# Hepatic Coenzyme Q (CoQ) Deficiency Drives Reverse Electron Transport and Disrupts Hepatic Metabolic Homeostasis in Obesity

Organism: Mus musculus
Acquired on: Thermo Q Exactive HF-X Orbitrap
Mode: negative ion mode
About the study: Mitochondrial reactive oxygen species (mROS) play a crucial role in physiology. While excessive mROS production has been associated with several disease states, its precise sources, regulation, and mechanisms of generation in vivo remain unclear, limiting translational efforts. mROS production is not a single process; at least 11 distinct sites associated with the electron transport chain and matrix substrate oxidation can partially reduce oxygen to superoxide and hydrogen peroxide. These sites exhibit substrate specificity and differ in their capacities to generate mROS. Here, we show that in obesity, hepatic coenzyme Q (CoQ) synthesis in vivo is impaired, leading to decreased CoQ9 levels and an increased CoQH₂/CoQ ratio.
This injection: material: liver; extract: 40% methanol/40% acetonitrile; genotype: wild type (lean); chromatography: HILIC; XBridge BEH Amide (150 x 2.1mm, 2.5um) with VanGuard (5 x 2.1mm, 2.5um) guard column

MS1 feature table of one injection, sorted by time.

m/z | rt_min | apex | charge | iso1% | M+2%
102.056 | 5.35 | 3.7e4 | - | - | -
132.840 | 5.35 | 3.1e4 | - | - | -
181.917 | 5.35 | 2.9e4 | - | - | -
176.818 | 5.38 | 6.0e4 | - | - | -
128.072 | 5.38 | 5.9e4 | - | - | -
159.887 | 5.38 | 3.4e4 | - | - | -
145.014 | 5.38 | 2.5e4 | - | - | -
261.979 | 5.38 | 2.3e4 | - | - | -
198.075 | 5.40 | 1.7e5 | 1 | 10 | -
274.061 | 5.40 | 7.3e4 | - | - | -
356.064 | 5.40 | 4.9e4 | - | - | -
203.023 | 5.40 | 4.2e4 | - | - | -
280.078 | 5.40 | 3.6e4 | - | - | -
238.094 | 5.40 | 3.5e4 | - | - | -
159.066 | 5.40 | 2.5e4 | - | - | -
285.083 | 5.40 | 2.3e4 | - | - | -
215.968 | 5.40 | 1.5e4 | - | - | -
137.918 | 5.42 | 1.1e5 | - | - | -
304.071 | 5.42 | 9.8e4 | - | - | -
115.040 | 5.42 | 7.0e4 | - | - | -
141.047 | 5.42 | 5.2e4 | - | - | -
213.970 | 5.42 | 3.9e4 | - | - | -
117.056 | 5.42 | 3.1e4 | - | - | -
225.062 | 5.42 | 2.8e4 | - | - | -
163.061 | 5.42 | 2.3e4 | - | - | -
206.031 | 5.42 | 2.2e4 | - | - | -
186.923 | 5.42 | 2.1e4 | - | - | -
215.090 | 5.42 | 1.9e4 | - | - | -
186.077 | 5.42 | 1.8e4 | - | - | -
306.027 | 5.42 | 1.7e4 | - | - | -
136.892 | 5.42 | 1.6e4 | - | - | -
98.907 | 5.44 | 3.5e4 | - | - | -
74.033 | 5.44 | 3.2e4 | - | - | -
217.061 | 5.44 | 3.0e4 | - | - | -
252.066 | 5.44 | 2.9e4 | - | - | -
181.917 | 5.44 | 2.8e4 | - | - | -
157.087 | 5.44 | 2.6e4 | - | - | -
216.946 | 5.44 | 2.4e4 | - | - | -
134.951 | 5.44 | 2.2e4 | - | - | -
179.143 | 5.44 | 2.0e4 | - | - | -
107.035 | 5.44 | 2.0e4 | - | - | -
89.009 | 5.44 | 1.9e4 | - | - | -
181.072 | 5.47 | 1.5e5 | - | - | -
367.136 | 5.47 | 1.5e5 | - | - | -
293.971 | 5.47 | 1.4e5 | - | - | -
147.030 | 5.47 | 1.1e5 | - | - | -
295.969 | 5.47 | 1.1e5 | - | - | -
278.952 | 5.47 | 7.5e4 | - | - | -
179.100 | 5.47 | 4.4e4 | - | - | -
125.072 | 5.47 | 4.2e4 | - | - | -
201.038 | 5.47 | 4.2e4 | - | - | -
145.062 | 5.47 | 4.1e4 | - | - | -
114.902 | 5.47 | 4.1e4 | - | - | -
139.916 | 5.47 | 3.5e4 | - | - | -
169.062 | 5.47 | 3.4e4 | - | - | -
139.915 | 5.47 | 3.1e4 | - | - | -
340.995 | 5.47 | 2.8e4 | - | - | -
280.950 | 5.47 | 2.5e4 | - | - | -
127.051 | 5.47 | 2.4e4 | - | - | -
178.925 | 5.47 | 2.3e4 | - | - | -
132.952 | 5.47 | 2.1e4 | - | - | -
253.773 | 5.47 | 1.9e4 | - | - | -
192.052 | 5.47 | 1.7e4 | - | - | -
141.913 | 5.47 | 1.7e4 | - | - | -
205.053 | 5.47 | 1.6e4 | - | - | -
314.946 | 5.47 | 1.5e4 | - | - | -
103.957 | 5.49 | 1.5e5 | - | - | -
276.955 | 5.49 | 1.3e5 | - | - | -
84.009 | 5.49 | 1.3e5 | - | - | -
252.945 | 5.49 | 1.3e5 | - | - | -
219.007 | 5.49 | 1.2e5 | - | - | -
261.059 | 5.49 | 1.0e5 | - | - | -
83.014 | 5.49 | 8.1e4 | - | - | -
254.943 | 5.49 | 8.1e4 | - | - | -
337.046 | 5.49 | 8.0e4 | - | - | -
116.918 | 5.49 | 7.9e4 | - | - | -
387.026 | 5.49 | 7.2e4 | - | - | -
501.665 | 5.49 | 7.0e4 | - | - | -
218.999 | 5.49 | 6.6e4 | - | - | -
320.988 | 5.49 | 4.7e4 | - | - | -
175.073 | 5.49 | 4.2e4 | - | - | -
403.084 | 5.49 | 3.8e4 | - | - | -
239.023 | 5.49 | 3.4e4 | - | - | -
302.998 | 5.49 | 3.3e4 | - | - | -
277.024 | 5.49 | 3.0e4 | - | - | -
111.020 | 5.49 | 3.0e4 | - | - | -
441.030 | 5.49 | 2.9e4 | - | - | -
256.940 | 5.49 | 2.6e4 | - | - | -
359.028 | 5.49 | 2.5e4 | - | - | -
221.012 | 5.49 | 2.3e4 | - | - | -
209.031 | 5.49 | 2.2e4 | - | - | -
160.977 | 5.49 | 2.0e4 | - | - | -
204.968 | 5.49 | 1.9e4 | - | - | -
255.771 | 5.49 | 1.9e4 | - | - | -
227.055 | 5.49 | 1.6e4 | - | - | -
314.980 | 5.49 | 1.6e4 | - | - | -
321.080 | 5.51 | 1.8e5 | 1 | 15 | -
158.909 | 5.51 | 1.4e5 | - | - | -
114.920 | 5.51 | 1.4e5 | - | - | -
513.665 | 5.51 | 8.6e4 | - | - | -
300.999 | 5.51 | 5.4e4 | - | - | -
128.035 | 5.51 | 4.3e4 | - | - | -
343.062 | 5.51 | 3.7e4 | - | - | -
132.895 | 5.51 | 3.4e4 | - | - | -
287.052 | 5.51 | 3.3e4 | - | - | -
171.028 | 5.51 | 3.1e4 | - | - | -
203.835 | 5.51 | 2.8e4 | - | - | -
188.972 | 5.51 | 2.4e4 | - | - | -
128.918 | 5.51 | 2.3e4 | - | - | -
473.239 | 5.51 | 2.2e4 | - | - | -
311.006 | 5.51 | 2.2e4 | - | - | -
312.731 | 5.51 | 1.9e4 | - | - | -
194.875 | 5.51 | 1.7e4 | - | - | -
129.019 | 5.53 | 1.7e5 | - | - | -
72.993 | 5.53 | 1.3e5 | - | - | -
99.009 | 5.53 | 1.3e5 | - | - | -
153.017 | 5.53 | 1.3e5 | - | - | -
103.040 | 5.53 | 8.6e4 | - | - | -
269.088 | 5.53 | 6.0e4 | - | - | -
202.988 | 5.53 | 4.9e4 | - | - | -
129.056 | 5.53 | 4.5e4 | - | - | -
111.009 | 5.53 | 4.2e4 | - | - | -
133.014 | 5.53 | 3.2e4 | - | - | -
225.062 | 5.53 | 2.3e4 | - | - | -
112.017 | 5.53 | 2.3e4 | - | - | -
171.066 | 5.53 | 2.0e4 | - | - | -
308.099 | 5.53 | 1.9e4 | - | - | -
133.051 | 5.53 | 1.9e4 | - | - | -
283.041 | 5.53 | 1.9e4 | - | - | -
116.900 | 5.53 | 1.8e4 | - | - | -
136.991 | 5.53 | 1.8e4 | - | - | -
157.012 | 5.53 | 1.6e4 | - | - | -
214.975 | 5.53 | 1.5e4 | - | - | -
401.076 | 5.56 | 1.5e5 | - | - | -
147.030 | 5.56 | 1.3e5 | - | - | -
125.025 | 5.56 | 1.2e5 | - | - | -
383.065 | 5.56 | 9.9e4 | - | - | -
221.067 | 5.56 | 9.8e4 | - | - | -
165.041 | 5.56 | 8.4e4 | - | - | -
75.009 | 5.56 | 8.1e4 | - | - | -
419.049 | 5.56 | 7.3e4 | - | - | -
97.030 | 5.56 | 5.9e4 | - | - | -
229.003 | 5.56 | 5.6e4 | - | - | -
227.794 | 5.56 | 5.0e4 | - | - | -
501.052 | 5.56 | 4.3e4 | - | - | -
495.035 | 5.56 | 4.0e4 | - | - | -
547.169 | 5.56 | 3.8e4 | - | - | -
424.032 | 5.56 | 3.8e4 | - | - | -
253.057 | 5.56 | 2.7e4 | - | - | -
196.025 | 5.56 | 2.6e4 | - | - | -
131.072 | 5.56 | 2.5e4 | - | - | -
117.019 | 5.56 | 2.4e4 | - | - | -
314.971 | 5.56 | 1.9e4 | - | - | -
427.019 | 5.56 | 1.9e4 | - | - | -
243.049 | 5.56 | 1.8e4 | - | - | -
192.023 | 5.56 | 1.7e4 | - | - | -
238.985 | 5.56 | 1.6e4 | - | - | -
193.036 | 5.56 | 1.6e4 | - | - | -
305.023 | 5.58 | 1.8e5 | - | - | -
311.110 | 5.58 | 1.5e5 | - | - | -
315.093 | 5.58 | 1.4e5 | 1 | 11 | -
236.759 | 5.58 | 7.7e4 | - | - | -
131.046 | 5.58 | 6.3e4 | - | - | -
187.098 | 5.58 | 5.3e4 | - | - | -
195.051 | 5.58 | 5.2e4 | - | - | -
216.945 | 5.58 | 3.4e4 | - | - | -
235.020 | 5.58 | 2.9e4 | - | - | -
143.071 | 5.58 | 2.6e4 | - | - | -
173.009 | 5.58 | 2.3e4 | - | - | -
402.991 | 5.58 | 2.2e4 | - | - | -
173.082 | 5.58 | 2.2e4 | - | - | -
166.984 | 5.58 | 2.1e4 | - | - | -
281.070 | 5.58 | 2.0e4 | - | - | -
462.192 | 5.58 | 1.9e4 | - | - | -
247.014 | 5.58 | 1.7e4 | - | - | -
232.928 | 5.58 | 1.6e4 | - | - | -
217.121 | 5.58 | 1.5e4 | - | - | -
88.040 | 5.60 | 1.2e5 | - | - | -
145.051 | 5.60 | 7.5e4 | - | - | -
216.099 | 5.60 | 6.0e4 | - | - | -
294.120 | 5.60 | 5.5e4 | - | - | -
180.943 | 5.60 | 5.0e4 | - | - | -
224.993 | 5.60 | 2.2e4 | - | - | -
538.998 | 5.60 | 1.7e4 | - | - | -
100.905 | 5.60 | 1.5e4 | - | - | -
123.020 | 5.60 | 1.5e4 | - | - | -
301.010 | 5.60 | 1.5e4 | - | - | -
272.045 | 5.63 | 3.3e4 | - | - | -
278.982 | 5.63 | 1.8e4 | - | - | -
196.059 | 5.65 | 9.8e4 | - | - | -
158.939 | 5.67 | 6.2e4 | - | - | -
375.996 | 5.67 | 1.7e4 | - | - | -
174.954 | 5.69 | 1.4e5 | - | - | -
173.057 | 5.69 | 1.2e5 | - | - | -
78.966 | 5.69 | 6.8e4 | - | - | -
140.986 | 5.69 | 6.7e4 | - | - | -
310.085 | 5.69 | 6.3e4 | - | - | -
165.019 | 5.69 | 5.6e4 | - | - | -
126.905 | 5.69 | 5.1e4 | - | - | -
169.008 | 5.69 | 4.5e4 | - | - | -
486.642 | 5.69 | 4.4e4 | - | - | -
272.993 | 5.69 | 4.3e4 | - | - | -
226.997 | 5.69 | 4.2e4 | - | - | -
190.990 | 5.69 | 4.0e4 | - | - | -
134.895 | 5.69 | 3.3e4 | - | - | -
251.011 | 5.69 | 2.9e4 | - | - | -
141.079 | 5.69 | 2.6e4 | - | - | -
216.827 | 5.69 | 1.9e4 | - | - | -
115.004 | 5.69 | 1.8e4 | - | - | -
354.996 | 5.69 | 1.7e4 | - | - | -
208.986 | 5.69 | 1.6e4 | - | - | -
496.988 | 5.69 | 1.5e4 | - | - | -
236.992 | 5.69 | 1.5e4 | - | - | -
121.030 | 5.72 | 1.7e5 | - | - | -
76.970 | 5.72 | 1.3e5 | - | - | -
196.994 | 5.72 | 9.1e4 | - | - | -
117.929 | 5.72 | 8.6e4 | - | - | -
83.025 | 5.72 | 8.6e4 | - | - | -
173.958 | 5.72 | 8.2e4 | 1 | 18 | -
114.936 | 5.72 | 7.6e4 | - | - | -
95.980 | 5.72 | 4.3e4 | - | - | -
96.970 | 5.72 | 2.2e4 | - | - | -
210.932 | 5.72 | 1.8e4 | - | - | -
492.642 | 5.74 | 1.1e5 | 2 | 45 | -
232.979 | 5.74 | 6.7e4 | - | - | -
232.925 | 5.74 | 5.6e4 | - | - | -
208.935 | 5.74 | 4.3e4 | - | - | -
498.984 | 5.74 | 2.6e4 | - | - | -
382.013 | 5.74 | 2.3e4 | - | - | -
155.947 | 5.74 | 2.1e4 | - | - | -
135.971 | 5.74 | 1.9e4 | - | - | -
148.907 | 5.74 | 1.8e4 | - | - | -
90.971 | 5.74 | 1.5e4 | - | - | -
176.949 | 5.76 | 1.8e5 | - | - | -
181.010 | 5.76 | 1.5e5 | - | - | -
127.897 | 5.76 | 1.4e5 | - | - | -
132.982 | 5.76 | 6.8e4 | - | - | -
141.048 | 5.76 | 6.2e4 | - | - | -
404.971 | 5.76 | 5.8e4 | - | - | -
236.953 | 5.76 | 5.6e4 | - | - | -
196.902 | 5.76 | 5.5e4 | - | - | -
456.995 | 5.76 | 5.2e4 | - | - | -
270.942 | 5.76 | 4.8e4 | - | - | -
236.971 | 5.76 | 4.7e4 | - | - | -
146.908 | 5.76 | 4.0e4 | - | - | -
114.934 | 5.76 | 3.7e4 | - | - | -
217.062 | 5.76 | 2.7e4 | - | - | -
212.835 | 5.76 | 2.6e4 | - | - | -
234.921 | 5.76 | 2.4e4 | - | - | -
118.927 | 5.76 | 2.4e4 | - | - | -
192.912 | 5.76 | 2.1e4 | - | - | -
280.957 | 5.76 | 2.1e4 | - | - | -
216.924 | 5.76 | 1.7e4 | - | - | -
386.921 | 5.76 | 1.7e4 | - | - | -
446.959 | 5.76 | 1.5e4 | - | - | -
256.996 | 5.79 | 1.7e5 | 1 | 6 | -
338.999 | 5.79 | 1.4e5 | - | - | -
246.981 | 5.79 | 1.4e5 | - | - | -
204.971 | 5.79 | 1.1e5 | - | - | -
178.945 | 5.79 | 1.0e5 | - | - | -
195.906 | 5.79 | 8.1e4 | - | - | -
322.968 | 5.79 | 7.3e4 | - | - | -
463.012 | 5.79 | 7.3e4 | 1 | 19 | -
263.013 | 5.79 | 7.1e4 | - | - | -
116.973 | 5.79 | 6.6e4 | - | - | -
421.002 | 5.79 | 6.6e4 | - | - | -
286.974 | 5.79 | 6.4e4 | - | - | -
328.984 | 5.79 | 6.4e4 | - | - | -
345.016 | 5.79 | 6.1e4 | - | - | -
176.984 | 5.79 | 5.2e4 | - | - | -
236.916 | 5.79 | 5.0e4 | - | - | -
271.888 | 5.79 | 4.7e4 | - | - | -
362.960 | 5.79 | 4.2e4 | - | - | -
408.091 | 5.79 | 3.9e4 | - | - | -
272.883 | 5.79 | 3.9e4 | - | - | -
238.912 | 5.79 | 3.9e4 | - | - | -
410.987 | 5.79 | 3.8e4 | - | - | -
97.976 | 5.79 | 3.6e4 | - | - | -
254.961 | 5.79 | 3.4e4 | - | - | -
368.977 | 5.79 | 3.3e4 | - | - | -
414.985 | 5.79 | 3.2e4 | - | - | -
486.974 | 5.79 | 3.1e4 | - | - | -
332.982 | 5.79 | 3.1e4 | - | - | -
240.964 | 5.79 | 2.8e4 | - | - | -
162.960 | 5.79 | 2.7e4 | - | - | -
428.932 | 5.79 | 2.7e4 | - | - | -
444.963 | 5.79 | 2.5e4 | - | - | -
177.949 | 5.79 | 2.4e4 | - | - | -
188.940 | 5.79 | 2.4e4 | - | - | -
346.929 | 5.79 | 2.3e4 | - | - | -
175.953 | 5.79 | 2.3e4 | - | - | -
568.977 | 5.79 | 2.2e4 | - | - | -
276.875 | 5.79 | 2.1e4 | - | - | -
219.999 | 5.79 | 2.0e4 | - | - | -
118.970 | 5.79 | 1.9e4 | - | - | -
580.986 | 5.79 | 1.8e4 | - | - | -
505.000 | 5.79 | 1.8e4 | - | - | -
146.966 | 5.79 | 1.8e4 | - | - | -
143.991 | 5.79 | 1.8e4 | - | - | -
228.932 | 5.79 | 1.7e4 | - | - | -
440.942 | 5.79 | 1.7e4 | - | - | -
274.879 | 5.79 | 1.7e4 | - | - | -
119.062 | 5.79 | 1.6e4 | - | - | -
469.029 | 5.79 | 1.5e4 | - | - | -
334.978 | 5.79 | 1.5e4 | - | - | -
456.973 | 5.79 | 1.5e4 | - | - | -
245.845 | 5.81 | 1.3e5 | - | - | -
112.923 | 5.81 | 1.3e5 | - | - | -
158.911 | 5.81 | 7.5e4 | - | - | -
114.921 | 5.81 | 6.0e4 | - | - | -
269.890 | 5.81 | 5.3e4 | - | - | -
143.916 | 5.81 | 3.7e4 | - | - | -
158.909 | 5.81 | 3.6e4 | - | - | -
179.919 | 5.81 | 3.3e4 | - | - | -
114.920 | 5.81 | 3.3e4 | - | - | -
160.908 | 5.81 | 3.3e4 | - | - | -
181.917 | 5.81 | 2.0e4 | - | - | -
142.996 | 5.83 | 7.0e4 | - | - | -
262.955 | 5.83 | 5.5e4 | - | - | -
184.019 | 5.85 | 1.5e5 | - | - | -
105.955 | 5.85 | 8.6e4 | - | - | -
265.075 | 5.85 | 6.2e4 | - | - | -
485.634 | 5.85 | 5.6e4 | - | - | -
376.906 | 5.85 | 4.0e4 | - | - | -
120.017 | 5.85 | 3.9e4 | - | - | -
197.093 | 5.85 | 3.5e4 | - | - | -
486.136 | 5.85 | 1.6e4 | - | - | -
200.033 | 5.87 | 1.0e5 | - | - | -
142.975 | 5.89 | 1.5e5 | - | - | -
156.506 | 5.89 | 7.6e4 | - | - | -
354.924 | 5.89 | 4.9e4 | - | - | -
550.879 | 5.91 | 1.8e5 | - | - | -
648.855 | 5.91 | 1.8e5 | - | - | -
356.941 | 5.91 | 1.8e5 | - | - | -
688.811 | 5.91 | 1.8e5 | - | - | -
608.911 | 5.91 | 1.7e5 | - | - | -
844.831 | 5.91 | 1.7e5 | - | - | -
784.790 | 5.91 | 1.5e5 | - | - | -
552.894 | 5.91 | 1.5e5 | - | - | -
312.933 | 5.91 | 1.4e5 | - | - | -
650.872 | 5.91 | 1.2e5 | - | - | -
171.007 | 5.91 | 1.2e5 | - | - | -
706.889 | 5.91 | 9.9e4 | - | - | -
786.788 | 5.91 | 9.3e4 | - | - | -
650.853 | 5.91 | 9.2e4 | - | - | -
160.993 | 5.91 | 9.0e4 | - | - | -
604.865 | 5.91 | 8.8e4 | - | - | -
157.479 | 5.91 | 6.7e4 | - | - | -
590.832 | 5.91 | 6.4e4 | - | - | -
132.947 | 5.91 | 1.8e4 | - | - | -
158.970 | 5.93 | 1.8e5 | - | - | -
508.886 | 5.93 | 1.8e5 | - | - | -
728.880 | 5.93 | 1.8e5 | - | - | -
588.834 | 5.93 | 1.6e5 | - | - | -
202.939 | 5.93 | 1.2e5 | - | - | -
392.880 | 5.93 | 9.5e4 | - | - | -
294.903 | 5.93 | 9.5e4 | - | - | -
606.862 | 5.93 | 7.3e4 | - | - | -
212.957 | 5.93 | 7.2e4 | - | - | -
490.857 | 5.93 | 6.8e4 | - | - | -
454.899 | 5.93 | 6.1e4 | - | - | -
490.914 | 5.93 | 5.8e4 | - | - | -
768.816 | 5.93 | 5.1e4 | - | - | -
670.837 | 5.93 | 5.1e4 | - | - | -
338.929 | 5.93 | 4.6e4 | - | - | -
281.249 | 5.93 | 4.3e4 | - | - | -
159.025 | 5.93 | 3.4e4 | - | - | -
394.936 | 5.93 | 3.3e4 | - | - | -
204.936 | 5.93 | 3.1e4 | - | - | -
320.997 | 5.96 | 1.6e5 | - | - | -
418.974 | 5.96 | 1.5e5 | - | - | -
516.951 | 5.96 | 1.1e5 | - | - | -
137.996 | 5.96 | 1.1e5 | - | - | -
392.938 | 5.96 | 1.1e5 | - | - | -
294.960 | 5.96 | 1.0e5 | - | - | -
114.980 | 5.96 | 9.7e4 | - | - | -
417.322 | 5.96 | 6.5e4 | - | - | -
279.233 | 5.96 | 5.2e4 | - | - | -
494.960 | 5.96 | 4.8e4 | - | - | -
385.208 | 5.96 | 4.2e4 | - | - | -
370.947 | 5.96 | 4.2e4 | - | - | -
468.923 | 5.96 | 3.4e4 | - | - | -
394.878 | 5.96 | 3.2e4 | - | - | -
572.860 | 5.96 | 2.9e4 | - | - | -
187.002 | 5.96 | 2.6e4 | - | - | -
105.955 | 5.98 | 1.2e5 | - | - | -
138.965 | 5.98 | 1.0e5 | - | - | -
92.977 | 5.98 | 8.8e4 | - | - | -
265.075 | 5.98 | 6.8e4 | - | - | -
94.975 | 5.98 | 3.8e4 | - | - | -
267.091 | 5.98 | 3.6e4 | - | - | -
162.104 | 5.98 | 2.3e4 | - | - | -
192.958 | 5.98 | 2.3e4 | - | - | -
98.907 | 6.00 | 8.2e4 | - | - | -
181.917 | 6.00 | 6.5e4 | - | - | -
140.987 | 6.00 | 5.7e4 | - | - | -
376.906 | 6.00 | 5.0e4 | - | - | -
196.025 | 6.00 | 4.9e4 | - | - | -
88.040 | 6.00 | 4.3e4 | - | - | -
474.883 | 6.00 | 2.7e4 | - | - | -
